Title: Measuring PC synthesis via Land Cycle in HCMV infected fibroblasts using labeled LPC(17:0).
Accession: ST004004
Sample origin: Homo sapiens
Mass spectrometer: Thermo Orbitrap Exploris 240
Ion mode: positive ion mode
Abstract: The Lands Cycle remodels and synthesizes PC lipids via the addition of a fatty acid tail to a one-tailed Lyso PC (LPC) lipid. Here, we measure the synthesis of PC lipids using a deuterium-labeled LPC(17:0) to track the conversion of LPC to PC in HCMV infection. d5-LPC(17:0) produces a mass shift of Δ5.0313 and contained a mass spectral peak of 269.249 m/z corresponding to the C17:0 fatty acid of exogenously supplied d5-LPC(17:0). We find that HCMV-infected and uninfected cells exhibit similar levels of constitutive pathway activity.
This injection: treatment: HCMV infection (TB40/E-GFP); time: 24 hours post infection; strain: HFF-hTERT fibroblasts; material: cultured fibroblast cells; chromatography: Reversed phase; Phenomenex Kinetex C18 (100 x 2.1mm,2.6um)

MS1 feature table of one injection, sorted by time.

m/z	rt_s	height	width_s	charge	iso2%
712.6966	767	1.1e5	4	1	-
959.8031	767	9.1e4	7	1	-
691.5794	767	8.4e4	5	-	-
912.7980	767	7.2e4	6	-	-
922.8787	768	6.5e5	6	1	26
941.9271	768	2.9e5	4	1	-
1524.3884	768	2.8e5	3	1	60
810.7907	768	2.8e5	4	1	-
913.8956	768	1.5e5	4	1	-
929.7299	768	9.9e4	4	1	63
834.7912	768	7.2e4	6	-	-
907.2601	768	7.0e4	13	-	-
579.5346	768	4.6e5	4	1	-
939.7602	768	2.7e5	5	1	-
688.1998	768	1.0e5	13	-	-
440.3581	768	1.0e5	6	-	-
1247.9610	768	9.6e4	4	1	-
887.7460	769	5.0e5	5	1	-
1715.6010	769	1.7e5	4	1	72
1720.5532	769	1.5e5	3	1	89
956.7501	769	1.1e5	4	1	-
1355.2370	769	7.3e4	4	-	-
943.8518	770	2.0e5	8	-	-
1550.4046	770	1.7e5	4	1	78
766.7439	771	1.9e5	4	1	-
738.7122	771	1.9e5	5	1	-
1380.2530	771	1.1e5	3	1	-
717.5948	771	9.3e4	6	-	-
467.2620	771	7.4e4	18	-	-
718.5980	771	7.0e4	3	-	-
1014.9419	772	9.3e5	6	1	28
920.9001	772	7.6e5	6	1	-
963.9140	772	7.6e5	5	-	-
836.8065	772	6.5e5	7	1	23
981.9576	772	5.3e5	4	1	24
1000.9262	772	3.4e5	4	-	-
942.8480	772	3.3e5	9	-	-
935.8035	772	2.4e5	8	1	-
1026.9421	772	1.8e5	8	1	-
981.8674	772	1.8e5	7	-	-
